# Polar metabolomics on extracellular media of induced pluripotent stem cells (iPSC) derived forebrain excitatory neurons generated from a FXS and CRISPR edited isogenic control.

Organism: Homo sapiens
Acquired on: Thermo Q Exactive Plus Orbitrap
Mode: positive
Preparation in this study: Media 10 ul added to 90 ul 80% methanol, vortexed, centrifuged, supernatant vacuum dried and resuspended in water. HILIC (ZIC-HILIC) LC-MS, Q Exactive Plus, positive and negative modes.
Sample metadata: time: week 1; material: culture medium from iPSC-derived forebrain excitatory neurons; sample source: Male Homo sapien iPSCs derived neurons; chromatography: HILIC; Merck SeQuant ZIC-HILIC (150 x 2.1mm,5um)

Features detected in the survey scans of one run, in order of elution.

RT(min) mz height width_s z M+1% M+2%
1.51 152.118 3.1e4 17 - - -
1.53 118.092 4.5e4 96 - - -
1.53 168.102 3.2e4 16 - - -
1.53 137.090 2.8e4 12 - - -
1.53 238.180 2.6e4 10 - - -
1.53 203.184 2.5e4 9 - - -
1.56 234.918 4.3e4 96 - - -
1.56 147.080 3.5e4 41 - - -
1.56 141.983 3.5e4 42 - - -
1.56 194.104 3.1e4 9 - - -
1.56 105.074 3.0e4 22 - - -
1.56 193.002 2.9e4 66 - - -
1.58 193.095 2.8e4 9 - - -
1.58 73.085 2.6e4 31 - - -
1.60 112.040 4.5e4 106 - - -
1.60 254.175 3.6e4 35 - - -
1.60 277.095 3.3e4 28 - - -
1.60 174.055 3.0e4 22 - - -
1.63 178.072 3.7e4 9 - - -
1.63 128.144 2.9e4 13 - - -
1.63 134.096 2.8e4 12 - - -
1.63 162.091 2.6e4 13 - - -
1.65 126.076 3.2e4 10 - - -
1.65 168.946 3.1e4 28 - - -
1.65 162.066 2.9e4 9 - - -
1.65 176.107 2.8e4 12 - - -
1.65 165.066 2.7e4 13 - - -
1.68 149.082 2.2e5 121 - - -
1.68 241.986 1.1e5 16 - - -
1.68 226.012 9.8e4 55 - - -
1.68 154.061 5.3e4 84 - - -
1.68 179.119 4.8e4 29 - - -
1.68 141.139 4.1e4 19 - - -
1.68 197.103 4.1e4 50 - - -
1.68 190.098 3.5e4 28 - - -
1.68 221.074 2.9e4 17 - - -
1.68 224.114 2.7e4 10 - - -
1.68 550.628 2.4e4 12 - - -
1.70 198.149 3.1e5 103 1 14 -
1.70 128.107 8.3e4 116 - - -
1.70 101.116 3.9e4 51 - - -
1.70 106.065 3.8e4 20 - - -
1.70 223.119 3.2e4 64 - - -
1.70 272.185 2.9e4 6 - - -
1.70 181.133 2.7e4 10 - - -
1.72 211.144 3.3e4 50 - - -
1.72 219.124 3.0e4 7 - - -
1.72 237.164 3.0e4 22 - - -
1.75 102.055 4.1e4 109 - - -
1.75 241.159 4.0e4 13 - - -
1.75 185.092 3.5e4 9 - - -
1.75 160.087 3.4e4 15 - - -
1.75 183.077 2.9e4 16 - - -
1.77 225.131 1.2e5 68 - - -
1.77 199.217 1.2e5 23 - - -
1.77 137.090 3.4e4 7 - - -
1.77 208.170 3.2e4 44 - - -
1.77 140.107 3.1e4 22 - - -
1.80 125.082 1.8e5 119 - - -
1.80 186.087 4.2e4 13 - - -
1.80 158.986 3.3e4 48 - - -
1.80 178.036 3.3e4 10 - - -
1.80 177.102 2.8e4 12 - - -
1.80 175.090 2.7e4 23 - - -
1.82 145.097 1.1e5 115 - - -
1.82 207.124 4.4e4 42 - - -
1.82 178.061 3.2e4 12 - - -
1.85 146.118 1.2e5 77 - - -
1.85 850.250 6.2e4 10 - - -
1.85 266.105 4.4e4 12 - - -
1.85 83.086 4.2e4 44 - - -
1.85 134.118 4.0e4 16 - - -
1.85 225.123 3.8e4 61 - - -
1.85 168.102 3.8e4 10 - - -
1.85 228.123 3.6e4 103 - - -
1.87 122.071 3.4e5 121 - - -
1.87 128.082 2.3e5 118 - - -
1.87 155.154 2.0e5 54 - - -
1.87 152.082 1.9e5 121 - - -
1.87 628.194 1.6e5 7 1 42 -
1.87 167.093 1.1e5 121 - - -
1.87 702.213 1.0e5 12 - - -
1.87 776.232 9.4e4 7 1 60 -
1.87 182.190 9.2e4 36 - - -
1.87 445.120 6.9e4 9 - - -
1.87 851.251 5.5e4 6 - - -
1.87 227.103 4.6e4 57 - - -
1.87 194.104 3.8e4 12 - - -
1.87 152.093 3.4e4 17 - - -
1.87 158.040 3.2e4 20 - - -
1.89 371.101 1.5e5 10 1 30 -
1.89 223.063 1.0e5 9 - - -
1.89 211.181 9.4e4 28 - - -
1.89 297.082 6.1e4 7 - - -
1.89 187.144 3.8e4 10 - - -
1.89 142.061 3.7e4 13 - - -
1.89 924.269 3.3e4 7 - - -
1.89 87.100 3.2e4 12 - - -
1.92 554.176 1.0e5 10 - - -
1.92 163.075 3.9e4 57 - - -
1.92 201.113 2.7e4 13 - - -
1.94 414.215 1.5e5 10 - - -
1.94 399.250 7.8e4 7 - - -
1.94 180.129 6.0e4 47 - - -
1.94 463.131 5.9e4 7 - - -
1.97 505.411 3.1e5 7 - - -
1.97 415.211 1.9e5 6 - - -
1.97 434.312 1.6e5 7 - - -
1.97 378.212 1.1e5 6 - - -
1.97 703.213 1.1e5 12 - - -
1.97 171.138 6.7e4 28 - - -
1.97 111.044 5.1e4 39 - - -
1.97 169.142 3.8e4 10 - - -
1.99 105.070 3.2e5 7 - - -
1.99 432.238 3.1e5 6 - - -
1.99 97.027 3.0e5 13 - - -
1.99 113.060 1.6e5 29 - - -
1.99 118.065 1.4e5 14 - - -
1.99 295.226 1.1e5 6 - - -
1.99 267.123 8.8e4 6 - - -
1.99 125.096 7.7e4 6 - - -
1.99 133.101 7.4e4 6 - - -
1.99 121.065 7.2e4 6 - - -
2.01 109.101 1.7e5 24 - - -
2.01 95.086 1.4e5 7 - - -
2.04 225.196 2.2e5 8 - - -
2.04 398.241 1.9e5 20 - - -
2.04 318.191 1.3e5 7 - - -
2.06 195.005 3.4e5 13 - - -
2.09 104.475 4.1e5 7 - - -
2.09 137.046 3.1e5 11 - - -
2.09 104.362 3.0e5 10 - - -
2.09 160.062 2.9e5 11 - - -
2.09 117.785 1.8e5 14 - - -
2.11 469.813 3.3e5 10 - - -
2.11 109.051 2.1e5 11 - - -
2.11 470.465 2.1e5 14 - - -
2.11 104.587 1.6e5 7 - - -
2.13 962.264 4.4e5 21 - - -
2.13 97.026 2.8e5 13 - - -
2.13 255.159 1.8e5 18 - - -
2.13 98.982 1.6e5 17 - - -
2.13 71.050 1.3e5 11 - - -
2.13 98.986 1.0e5 8 - - -
2.16 470.050 3.8e5 16 - - -
2.16 240.180 3.4e5 8 - - -
2.16 681.231 2.6e5 24 - - -
2.16 272.222 1.6e5 9 - - -
2.16 149.000 1.2e5 10 - - -
2.18 456.128 2.5e5 7 - - -
2.18 254.211 2.2e5 10 - - -
2.18 508.100 2.1e5 21 - - -
2.18 242.175 1.6e5 7 - - -
2.18 111.081 1.3e5 30 - - -
2.18 119.085 1.1e5 10 - - -
2.20 97.065 2.2e5 13 - - -
2.20 211.181 1.5e5 32 - - -
2.23 120.081 2.3e5 6 - - -
2.23 240.196 2.1e5 7 - - -
2.23 169.086 1.5e5 9 - - -
2.23 113.060 1.2e5 23 - - -
2.23 141.091 1.0e5 9 - - -
2.23 163.112 1.0e5 47 - - -
2.23 682.234 8.8e4 9 - - -
2.23 139.112 8.7e4 10 - - -
2.23 334.295 6.0e4 9 - - -
2.25 216.196 4.3e5 10 1 11 -
2.25 288.253 2.3e5 11 - - -
2.25 258.243 2.0e5 24 - - -
2.25 115.076 1.5e5 16 - - -
2.25 963.265 1.3e5 7 - - -
2.25 258.206 9.1e4 9 - - -
2.25 183.102 8.9e4 13 - - -
2.25 182.190 8.2e4 37 - - -
2.25 132.056 7.9e4 34 - - -
2.25 388.162 7.9e4 6 - - -
2.25 227.128 6.3e4 10 - - -
2.25 109.065 5.8e4 11 - - -
2.27 206.114 3.2e5 10 - - -
2.27 236.128 3.0e5 9 - - -
2.27 166.086 2.5e5 7 - - -
2.27 119.086 1.2e5 17 - - -
2.27 476.306 1.2e5 6 - - -
2.27 170.096 8.9e4 60 - - -
2.27 272.258 8.0e4 19 - - -
2.27 274.201 7.8e4 9 - - -
2.27 171.138 5.1e4 20 - - -
2.30 442.112 3.2e5 9 - - -
2.30 983.243 2.4e5 13 1 41 -
2.30 230.248 2.3e5 10 - - -
2.30 124.112 2.1e5 9 - - -
2.30 95.086 2.1e5 11 - - -
2.30 245.175 1.9e5 9 - - -
2.30 228.196 1.8e5 26 - - -
2.30 287.233 1.6e5 7 - - -
2.30 365.207 1.5e5 60 - - -
2.30 209.154 1.3e5 10 - - -
2.30 173.133 1.2e5 9 - - -
2.30 703.213 1.1e5 10 - - -
2.30 214.144 1.0e5 19 - - -
